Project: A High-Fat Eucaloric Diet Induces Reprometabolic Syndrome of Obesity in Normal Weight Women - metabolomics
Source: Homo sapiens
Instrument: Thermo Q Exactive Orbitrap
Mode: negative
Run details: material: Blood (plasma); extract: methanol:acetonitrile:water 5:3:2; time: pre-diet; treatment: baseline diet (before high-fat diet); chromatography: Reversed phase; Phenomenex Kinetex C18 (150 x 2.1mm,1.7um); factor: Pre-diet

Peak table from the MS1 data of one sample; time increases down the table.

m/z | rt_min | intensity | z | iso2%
161.960 | 0.48 | 1.4e5 | - | -
521.009 | 0.48 | 1.1e5 | - | -
87.001 | 0.48 | 1.0e5 | - | -
255.018 | 0.48 | 9.1e4 | - | -
687.027 | 0.48 | 3.4e5 | 2 | -
686.527 | 0.48 | 2.2e5 | - | -
522.007 | 0.48 | 1.8e5 | 2 | -
290.005 | 0.48 | 1.7e5 | - | -
317.990 | 0.48 | 1.5e5 | - | -
445.969 | 0.48 | 1.2e5 | - | -
313.996 | 0.48 | 1.1e5 | - | -
188.947 | 0.48 | 1.1e5 | - | -
305.999 | 0.48 | 1.0e5 | - | -
701.006 | 0.48 | 9.8e4 | - | -
355.996 | 0.48 | 9.0e4 | - | -
215.023 | 0.48 | 8.8e4 | - | -
677.540 | 0.49 | 2.8e5 | - | -
354.013 | 0.49 | 2.1e5 | - | -
229.984 | 0.49 | 1.9e5 | - | -
257.008 | 0.49 | 1.6e5 | - | -
217.003 | 0.49 | 1.5e5 | - | -
843.057 | 0.49 | 1.3e5 | - | -
86.751 | 0.49 | 1.3e5 | - | -
670.052 | 0.49 | 1.3e5 | - | -
143.959 | 0.49 | 1.1e5 | - | -
231.979 | 0.49 | 8.9e4 | - | -
75.228 | 0.49 | 8.1e4 | - | -
668.055 | 0.49 | 4.1e5 | 2 | -
659.570 | 0.49 | 3.1e5 | - | -
256.001 | 0.49 | 3.0e5 | - | -
504.536 | 0.49 | 2.3e5 | 2 | -
290.071 | 0.49 | 2.3e5 | - | -
211.987 | 0.49 | 2.2e5 | - | -
214.025 | 0.49 | 2.1e5 | - | -
337.021 | 0.49 | 1.9e5 | - | -
345.025 | 0.49 | 1.7e5 | - | -
169.976 | 0.49 | 1.6e5 | - | -
172.008 | 0.50 | 4.0e5 | - | -
299.020 | 0.50 | 3.3e5 | - | -
283.025 | 0.50 | 1.8e5 | - | -
228.990 | 0.50 | 1.6e5 | - | -
375.036 | 0.50 | 1.5e5 | - | -
298.012 | 0.50 | 1.3e5 | - | -
130.031 | 0.50 | 3.2e5 | - | -
212.959 | 0.50 | 3.1e5 | - | -
97.967 | 0.50 | 2.2e5 | - | -
969.130 | 0.50 | 2.1e5 | - | -
240.043 | 0.50 | 1.9e5 | - | -
82.258 | 0.50 | 1.7e5 | - | -
321.042 | 0.50 | 1.4e5 | - | -
263.010 | 0.50 | 1.3e5 | - | -
304.009 | 0.50 | 1.0e5 | - | -
311.020 | 0.50 | 9.9e4 | - | -
244.001 | 0.50 | 9.8e4 | - | -
362.998 | 0.50 | 8.6e4 | - | -
583.175 | 0.51 | 4.1e5 | 1 | -
641.089 | 0.51 | 3.9e5 | - | -
486.061 | 0.51 | 3.5e5 | 2 | -
327.015 | 0.51 | 3.3e5 | - | -
356.993 | 0.51 | 3.0e5 | - | -
330.095 | 0.51 | 2.9e5 | - | -
444.970 | 0.51 | 2.9e5 | - | -
157.522 | 0.51 | 2.9e5 | - | -
273.073 | 0.51 | 2.7e5 | - | -
271.025 | 0.51 | 2.6e5 | - | -
129.066 | 0.51 | 1.9e5 | - | -
254.994 | 0.51 | 1.8e5 | - | -
269.009 | 0.51 | 1.6e5 | - | -
323.001 | 0.51 | 1.5e5 | - | -
163.003 | 0.51 | 1.5e5 | - | -
97.958 | 0.51 | 1.5e5 | - | -
171.076 | 0.51 | 1.5e5 | - | -
361.020 | 0.51 | 1.3e5 | - | -
212.005 | 0.51 | 1.2e5 | - | -
185.971 | 0.51 | 1.2e5 | - | -
73.231 | 0.51 | 1.2e5 | - | -
69.014 | 0.51 | 1.0e5 | - | -
354.994 | 0.51 | 4.0e5 | - | -
160.024 | 0.51 | 3.4e5 | - | -
353.996 | 0.51 | 3.2e5 | - | -
207.014 | 0.51 | 3.1e5 | - | -
495.049 | 0.51 | 3.0e5 | 2 | -
231.062 | 0.51 | 2.9e5 | - | -
176.992 | 0.51 | 2.7e5 | - | -
951.159 | 0.51 | 2.7e5 | - | -
177.992 | 0.51 | 2.5e5 | - | -
405.028 | 0.51 | 2.3e5 | - | -
194.927 | 0.51 | 2.1e5 | - | -
152.045 | 0.51 | 2.0e5 | - | -
268.055 | 0.51 | 1.9e5 | - | -
496.046 | 0.51 | 1.9e5 | - | -
140.002 | 0.51 | 1.9e5 | - | -
85.028 | 0.51 | 1.7e5 | - | -
391.009 | 0.51 | 1.7e5 | - | -
254.982 | 0.51 | 1.6e5 | - | -
217.083 | 0.51 | 1.6e5 | - | -
663.061 | 0.51 | 1.6e5 | - | -
411.020 | 0.51 | 1.6e5 | - | -
387.035 | 0.51 | 1.5e5 | - | -
98.963 | 0.51 | 1.4e5 | - | -
563.116 | 0.51 | 1.3e5 | - | -
316.993 | 0.51 | 1.3e5 | - | -
257.022 | 0.51 | 1.3e5 | - | -
177.003 | 0.51 | 1.2e5 | - | -
166.505 | 0.51 | 1.2e5 | - | -
112.039 | 0.51 | 9.5e4 | - | -
124.044 | 0.51 | 9.3e4 | - | -
674.061 | 0.52 | 2.6e5 | - | -
352.015 | 0.52 | 1.3e5 | - | -
367.005 | 0.52 | 8.9e4 | - | -
173.056 | 0.52 | 2.9e5 | - | -
378.019 | 0.52 | 2.6e5 | - | -
209.030 | 0.52 | 1.8e5 | - | -
194.936 | 0.52 | 1.4e5 | - | -
141.066 | 0.53 | 3.8e5 | - | -
351.977 | 0.53 | 1.6e5 | - | -
180.498 | 0.53 | 1.1e5 | - | -
163.024 | 0.53 | 1.0e5 | - | -
444.982 | 0.53 | 4.1e5 | - | -
168.835 | 0.53 | 3.2e5 | - | -
411.031 | 0.53 | 2.6e5 | - | -
402.954 | 0.53 | 2.2e5 | - | -
176.935 | 0.53 | 2.1e5 | - | -
172.829 | 0.53 | 2.1e5 | - | -
256.016 | 0.53 | 2.1e5 | - | -
757.043 | 0.53 | 2.0e5 | - | -
227.984 | 0.53 | 1.6e5 | - | -
446.976 | 0.53 | 1.5e5 | - | -
772.010 | 0.53 | 1.5e5 | - | -
710.009 | 0.53 | 1.2e5 | - | -
386.989 | 0.53 | 1.2e5 | - | -
275.108 | 0.53 | 7.7e4 | - | -
727.978 | 0.53 | 6.9e4 | - | -
729.979 | 0.53 | 5.5e4 | - | -
206.869 | 0.54 | 4.0e5 | - | -
148.863 | 0.54 | 3.7e5 | - | -
351.013 | 0.54 | 3.5e5 | - | -
194.946 | 0.54 | 2.8e5 | - | -
208.867 | 0.54 | 2.8e5 | - | -
300.005 | 0.54 | 2.6e5 | - | -
174.946 | 0.54 | 2.2e5 | - | -
98.973 | 0.54 | 1.9e5 | - | -
226.976 | 0.54 | 1.7e5 | - | -
479.946 | 0.54 | 1.6e5 | - | -
161.011 | 0.54 | 1.5e5 | - | -
106.013 | 0.54 | 6.2e4 | - | -
377.956 | 0.54 | 2.8e5 | - | -
368.985 | 0.54 | 1.9e5 | - | -
340.000 | 0.54 | 1.8e5 | - | -
131.001 | 0.54 | 1.8e5 | - | -
407.990 | 0.54 | 1.7e5 | - | -
193.035 | 0.54 | 1.5e5 | - | -
441.972 | 0.54 | 1.2e5 | - | -
149.011 | 0.54 | 1.2e5 | - | -
172.027 | 0.54 | 1.1e5 | - | -
117.029 | 0.54 | 7.8e4 | - | -
329.483 | 0.55 | 3.3e5 | - | -
85.999 | 0.55 | 3.0e5 | - | -
355.985 | 0.55 | 3.0e5 | - | -
342.987 | 0.55 | 2.6e5 | - | -
74.939 | 0.55 | 1.8e5 | - | -
185.949 | 0.55 | 1.7e5 | - | -
161.841 | 0.55 | 1.7e5 | - | -
432.976 | 0.55 | 1.7e5 | - | -
159.844 | 0.55 | 1.5e5 | - | -
91.965 | 0.55 | 1.3e5 | - | -
357.982 | 0.55 | 1.2e5 | - | -
437.486 | 0.55 | 1.1e5 | - | -
196.894 | 0.55 | 9.0e4 | - | -
178.858 | 0.55 | 9.0e4 | - | -
435.490 | 0.55 | 7.7e4 | - | -
302.981 | 0.55 | 7.0e4 | - | -
786.974 | 0.55 | 6.9e4 | - | -
125.945 | 0.56 | 3.2e5 | - | -
462.990 | 0.56 | 2.9e5 | - | -
354.986 | 0.56 | 2.7e5 | - | -
409.986 | 0.56 | 1.9e5 | - | -
460.993 | 0.56 | 1.5e5 | - | -
415.948 | 0.56 | 1.3e5 | - | -
515.992 | 0.56 | 1.1e5 | - | -
384.484 | 0.56 | 1.0e5 | - | -
408.987 | 0.56 | 9.7e4 | - | -
488.493 | 0.56 | 7.9e4 | - | -
513.996 | 0.56 | 7.7e4 | - | -
421.481 | 0.56 | 6.6e4 | - | -
276.480 | 0.56 | 6.6e4 | - | -
199.037 | 0.56 | 5.4e4 | - | -
328.485 | 0.56 | 2.8e5 | - | -
299.986 | 0.56 | 2.3e5 | - | -
331.481 | 0.56 | 1.6e5 | - | -
383.485 | 0.56 | 1.4e5 | - | -
463.988 | 0.56 | 1.3e5 | - | -
436.487 | 0.56 | 1.2e5 | - | -
124.990 | 0.56 | 1.0e5 | - | -
353.987 | 0.56 | 9.5e4 | - | -
410.985 | 0.56 | 9.3e4 | - | -
411.984 | 0.56 | 9.0e4 | - | -
489.491 | 0.56 | 8.7e4 | - | -
110.916 | 0.56 | 7.4e4 | - | -
275.481 | 0.56 | 6.1e4 | - | -
